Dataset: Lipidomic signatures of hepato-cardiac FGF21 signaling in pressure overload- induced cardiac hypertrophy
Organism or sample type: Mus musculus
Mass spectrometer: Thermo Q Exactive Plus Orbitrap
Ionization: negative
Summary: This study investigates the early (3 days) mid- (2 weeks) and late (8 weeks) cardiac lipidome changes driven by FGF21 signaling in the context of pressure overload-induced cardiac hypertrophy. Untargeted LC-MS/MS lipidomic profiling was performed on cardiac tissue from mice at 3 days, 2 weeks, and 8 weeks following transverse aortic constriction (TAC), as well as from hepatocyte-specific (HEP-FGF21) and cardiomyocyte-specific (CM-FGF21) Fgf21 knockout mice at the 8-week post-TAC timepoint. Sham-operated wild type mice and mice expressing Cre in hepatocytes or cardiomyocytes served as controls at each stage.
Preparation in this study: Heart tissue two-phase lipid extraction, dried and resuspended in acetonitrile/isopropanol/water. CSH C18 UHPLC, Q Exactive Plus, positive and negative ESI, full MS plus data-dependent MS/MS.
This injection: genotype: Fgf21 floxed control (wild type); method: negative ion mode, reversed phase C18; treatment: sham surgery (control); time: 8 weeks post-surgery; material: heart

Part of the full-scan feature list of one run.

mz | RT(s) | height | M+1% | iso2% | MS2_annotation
180.8584 | 316 | 5.9e5 | - | - |
786.5090 | 317 | 7.5e7 | 50 | 13 |
886.4340 | 317 | 3.7e6 | 60 | 18 |
964.3894 | 317 | 9.8e5 | 48 | 45 |
962.3895 | 317 | 7.5e5 | 79 | - |
961.3896 | 317 | 7.3e5 | - | - |
850.5611 | 318 | 1.1e7 | 51 | 16 |
900.5772 | 318 | 1.4e6 | 53 | 15 |
935.4385 | 318 | 5.6e5 | 72 | 24 |
824.5457 | 319 | 2.4e6 | 51 | 15 | PC 36:5, C44H78NO8P [M+HCOO]-
846.5299 | 321 | 1.8e6 | 49 | - |
736.4932 | 322 | 5.2e5 | 39 | - | PE 36:5, C41H72NO8P [M-H]-
876.5773 | 323 | 2.9e6 | 51 | 16 | PC 40:7, C48H82NO8P [M+HCOO]-
760.4930 | 324 | 7.1e5 | 48 | 12 | PE 38:7, C43H72NO8P [M-H]-
718.4826 | 325 | 5.6e5 | 42 | 13 | C41H69NO7P-
862.5614 | 326 | 2.1e6 | 53 | 14 |
243.8992 | 326 | 9.0e5 | 7 | 41 |
745.5038 | 327 | 6.5e6 | 44 | 9 | PG 34:2, C40H75O10P [M-H]-
246.8237 | 327 | 6.5e5 | - | - |
800.5456 | 328 | 1.2e6 | 50 | 14 | PC 34:3, C42H78NO8P [M+HCOO]-
858.5665 | 331 | 1.6e6 | 46 | 12 |
748.4931 | 331 | 1.1e6 | 44 | 12 |
826.5618 | 332 | 1.5e7 | 48 | 13 |
156.8936 | 332 | 5.4e5 | - | - |
812.5459 | 333 | 6.9e5 | 48 | 16 |
744.4985 | 336 | 5.8e5 | - | - |
156.8936 | 336 | 5.3e5 | - | - |
762.5090 | 339 | 4.7e6 | 42 | 11 | PE 38:6, C43H74NO8P [M-H]-
812.5250 | 339 | 4.5e6 | 50 | 13 | PE 42:9, C47H76NO8P [M-H]-
190.8874 | 340 | 6.3e5 | - | - |
246.8237 | 341 | 7.9e5 | - | - |
736.4934 | 341 | 7.8e5 | 47 | 12 | PE 36:5, C41H72NO8P [M-H]-
244.8229 | 341 | 5.5e5 | - | - |
240.8250 | 341 | 5.5e5 | - | - |
199.8502 | 341 | 5.3e5 | - | - |
200.8580 | 341 | 1.6e6 | - | - |
242.9057 | 341 | 7.2e5 | - | - |
243.8240 | 341 | 5.5e5 | 11 | 52 |
244.8970 | 343 | 5.6e5 | - | - |
774.5089 | 343 | 2.1e6 | 49 | 13 |
243.8992 | 343 | 9.8e5 | - | - |
199.8502 | 343 | 5.1e5 | - | - |
860.5816 | 343 | 5.0e5 | 56 | 15 |
788.5249 | 344 | 3.5e6 | 49 | 12 |
491.3418 | 344 | 2.7e6 | 24 | 9 |
800.5456 | 344 | 7.7e5 | - | - | PC 34:3, C42H78NO8P [M+HCOO]-
788.5450 | 346 | 6.4e5 | 45 | - |
729.6158 | 349 | 7.0e5 | 43 | - |
747.5663 | 351 | 8.9e6 | 45 | 10 |
840.5332 | 351 | 7.7e5 | 48 | 39 |
158.8918 | 351 | 6.4e5 | - | - |
850.5608 | 352 | 2.4e8 | 52 | 15 |
790.5403 | 352 | 2.4e6 | 59 | 16 |
806.5261 | 352 | 8.4e5 | - | - |
187.8874 | 352 | 1.4e6 | - | - |
192.8891 | 352 | 8.5e5 | - | - |
186.8867 | 352 | 6.6e5 | - | - |
220.8765 | 352 | 6.5e5 | - | - |
964.5375 | 352 | 5.8e5 | 56 | 27 |
219.8777 | 352 | 5.7e5 | - | - |
159.8835 | 352 | 5.2e5 | - | - |
162.8920 | 353 | 2.4e6 | - | - |
159.8924 | 353 | 1.6e6 | - | - |
156.8934 | 353 | 1.4e6 | - | - |
188.8863 | 353 | 1.2e6 | - | - |
161.8842 | 353 | 1.0e6 | - | - |
164.8941 | 353 | 9.2e5 | - | - |
158.8917 | 353 | 8.4e5 | - | - |
158.8845 | 353 | 7.6e5 | - | - |
189.8877 | 353 | 6.6e5 | - | - |
155.8855 | 353 | 5.1e5 | - | - |
804.5190 | 354 | 5.1e6 | 51 | - |
190.8871 | 354 | 2.0e6 | - | - |
160.8913 | 354 | 1.8e6 | - | - |
184.8885 | 354 | 1.1e6 | - | - |
161.8926 | 354 | 9.0e5 | - | - |
222.8774 | 354 | 8.6e5 | - | - |
909.5505 | 355 | 6.7e6 | 58 | 17 | PI 40:6, C49H83O13P [M-H]-
738.5085 | 355 | 3.5e6 | 44 | 13 | PE 36:4, C41H74NO8P [M-H]-
158.9740 | 355 | 2.2e6 | - | - |
563.2275 | 355 | 1.1e6 | 36 | 44 |
867.5512 | 355 | 1.0e6 | 39 | - |
557.2290 | 355 | 7.6e5 | - | - |
562.2289 | 355 | 7.5e5 | - | - |
560.2283 | 355 | 7.2e5 | - | - |
561.2270 | 355 | 6.4e5 | - | - |
770.5136 | 356 | 4.3e7 | 47 | 13 | C45H74NO7P [M-H]-
830.5352 | 356 | 2.0e6 | 55 | 15 |
870.4388 | 356 | 1.7e6 | 54 | 22 |
886.4335 | 356 | 1.1e6 | 51 | - |
204.9395 | 359 | 6.6e5 | - | - |
750.5297 | 359 | 7.8e5 | 47 | 14 | PC 30:0, C38H76NO8P [M+HCOO]-
876.5769 | 364 | 2.8e7 | 52 | 16 |
160.8914 | 364 | 6.7e5 | - | - |
156.8936 | 368 | 6.6e5 | - | - |
773.5823 | 369 | 1.8e6 | 44 | 11 | SM 36:2;O2, C41H81N2O6P [M+HCOO]-
834.5303 | 372 | 1.3e7 | 51 | 15 | PS 40:6, C46H78NO10P [M-H]-
200.8580 | 372 | 6.1e5 | - | - |
776.5452 | 374 | 1.3e6 | 47 | 13 |
732.4982 | 374 | 8.0e5 | 44 | 11 |
485.4147 | 376 | 6.7e6 | 28 | 4 |
439.4094 | 376 | 5.2e5 | 28 | - |
892.5351 | 377 | 2.5e6 | 47 | 17 |
902.5918 | 377 | 6.1e5 | 57 | - | PC 42:8, C50H84NO8P [M+HCOO]-
826.5611 | 379 | 4.7e7 | 49 | 14 |
885.5503 | 380 | 5.6e7 | 52 | 15 |
766.5392 | 380 | 5.5e5 | 61 | 16 |
762.5087 | 381 | 1.8e8 | 48 | 13 | PE 38:6, C43H74NO8P [M-H]-
862.4336 | 382 | 6.0e6 | 51 | 20 |
940.3892 | 382 | 1.7e6 | 41 | 32 |
934.3902 | 382 | 8.9e5 | - | - |
936.3889 | 382 | 5.5e5 | - | - |
821.5346 | 383 | 3.4e6 | 55 | 13 | C46H78O10P-
938.3896 | 383 | 1.1e6 | 78 | - |
937.3893 | 383 | 9.6e5 | - | - |
911.5663 | 384 | 1.6e6 | 64 | 27 | PI 40:5, C49H85O13P [M-H]-
746.5137 | 384 | 8.5e5 | - | - | C43H73NO7P-
852.5765 | 386 | 1.9e7 | 50 | 14 | PC 38:5, C46H82NO8P [M+HCOO]-
720.4980 | 386 | 1.1e6 | 53 | 19 | C41H72NO7P [M-H]-
864.5765 | 389 | 7.5e5 | 44 | 15 |
788.5245 | 391 | 1.2e8 | 51 | 13 | PE 40:7, C45H76NO8P [M-H]-
888.4494 | 391 | 5.4e6 | 61 | 19 |
966.4048 | 391 | 1.4e6 | 47 | 40 |
964.4049 | 391 | 1.2e6 | 95 | - |
963.4051 | 391 | 1.0e6 | - | - |
960.4055 | 391 | 8.2e5 | 37 | 54 |
749.5817 | 392 | 1.5e6 | 46 | 11 | SM 34:0;O2, C39H81N2O6P [M+HCOO]-
861.5502 | 394 | 4.8e6 | 53 | 16 | PI 36:2, C45H83O13P [M-H]-
847.4437 | 394 | 1.7e6 | 61 | 18 |
925.3996 | 394 | 5.3e5 | 26 | 38 |
747.5192 | 395 | 4.1e7 | 44 | 10 | PG 34:1, C40H77O10P [M-H]-
834.5664 | 395 | 3.7e7 | 52 | 13 |
878.5927 | 396 | 9.1e5 | 55 | 18 | PC 40:6, C48H84NO8P [M+HCOO]-
158.9742 | 397 | 1.7e6 | 5 | - |
802.5613 | 398 | 4.1e7 | 48 | 12 |
752.5499 | 398 | 2.6e6 | 48 | 12 |
810.5298 | 398 | 1.0e6 | - | - |
156.8935 | 398 | 5.0e5 | - | - |
190.8872 | 400 | 5.4e5 | - | - |
204.9396 | 401 | 5.1e5 | - | - |
722.5140 | 404 | 5.8e5 | 59 | 14 |
814.5405 | 406 | 1.5e6 | 56 | 15 | PE 42:8, C47H78NO8P [M-H]-
828.5774 | 407 | 1.7e7 | 52 | 13 |
864.5769 | 407 | 9.9e6 | 56 | 15 | PC 39:6, C47H82NO8P [M+HCOO]-
848.5456 | 407 | 9.2e6 | 52 | - |
860.5819 | 407 | 4.8e6 | 50 | 14 |
761.5822 | 407 | 2.0e6 | 50 | 9 |
159.8926 | 407 | 5.9e5 | - | - |
738.5092 | 409 | 1.1e7 | 44 | 10 |
797.5348 | 411 | 5.4e5 | 45 | 17 | PG 38:4, C44H79O10P [M-H]-
190.8874 | 414 | 6.3e5 | - | - |
764.5447 | 415 | 8.6e5 | 39 | - |
160.8915 | 415 | 6.5e5 | - | - |
159.8926 | 415 | 5.4e5 | - | - |
836.5822 | 416 | 1.6e7 | 50 | 14 | C47H83NO9P-
776.5245 | 417 | 7.1e5 | 49 | 12 | PE 39:6, C44H76NO8P [M-H]-
850.5618 | 417 | 6.4e5 | - | - |
156.8936 | 417 | 5.4e5 | - | - |
764.5249 | 420 | 1.4e7 | 46 | 12 | PE 38:5, C43H76NO8P [M-H]-
878.5930 | 421 | 6.8e5 | 64 | 17 | PC 40:6, C48H84NO8P [M+HCOO]-
852.5768 | 424 | 4.8e6 | 52 | 12 | PC 38:5, C46H82NO8P [M+HCOO]-
862.5977 | 424 | 1.8e6 | 47 | 13 |
887.5666 | 425 | 1.6e6 | 60 | 14 | PI 38:3, C47H85O13P [M-H]-
714.5088 | 427 | 4.7e6 | 47 | 10 | PE 34:2, C39H74NO8P [M-H]-
790.5402 | 427 | 1.5e6 | 49 | 14 | PE 40:6, C45H78NO8P [M-H]-
810.5662 | 428 | 3.0e6 | 49 | 16 | C44H80NO7P [M+HCOO]-
844.4441 | 430 | 5.5e5 | 53 | - |
746.5142 | 430 | 1.7e8 | 48 | 12 |
846.4388 | 430 | 1.1e7 | 59 | 17 |
1494.0334 | 430 | 3.5e6 | 86 | 46 |
922.3946 | 430 | 2.2e6 | 76 | 104 |
921.3948 | 430 | 1.6e6 | - | - |
918.3955 | 430 | 1.3e6 | 47 | 61 |
862.4341 | 430 | 8.2e5 | 49 | 21 |
895.4431 | 430 | 5.9e5 | 54 | - |
200.8579 | 433 | 8.0e5 | - | - |
325.1847 | 435 | 1.2e6 | - | - |
776.5242 | 437 | 1.2e7 | 48 | 12 | PE 39:6, C44H76NO8P [M-H]-
876.4495 | 437 | 5.9e5 | 47 | 20 |
824.5457 | 438 | 1.3e6 | 52 | - |
840.5767 | 439 | 1.5e6 | 53 | 16 |
740.5248 | 440 | 3.3e6 | 47 | 13 |
180.8584 | 442 | 5.4e5 | - | - |
772.5298 | 442 | 7.3e7 | 50 | 14 | C45H76NO7P [M-H]-
872.4548 | 442 | 4.1e6 | 64 | 20 |
950.4101 | 442 | 1.0e6 | 43 | 47 |
948.4099 | 442 | 7.8e5 | 96 | - |
947.4104 | 442 | 7.8e5 | - | - |
921.4590 | 442 | 7.4e5 | - | - |
339.2004 | 442 | 5.7e5 | 22 | - |
802.5402 | 443 | 6.9e5 | 56 | 16 | PE 41:7, C46H78NO8P [M-H]-
745.6114 | 443 | 6.9e5 | - | - |
944.4112 | 443 | 5.7e5 | 49 | 61 |
200.8580 | 447 | 1.2e6 | - | - |
246.8237 | 447 | 7.5e5 | - | - |
244.8229 | 447 | 5.0e5 | - | - |
748.5300 | 452 | 4.2e6 | 48 | 12 | C43H76NO7P [M-H]-
764.5248 | 453 | 3.4e6 | 45 | 9 | PE 38:5, C43H76NO8P [M-H]-
786.5667 | 453 | 1.9e6 | 49 | 14 | C43H81NO9P-
158.9743 | 453 | 1.8e6 | - | - |
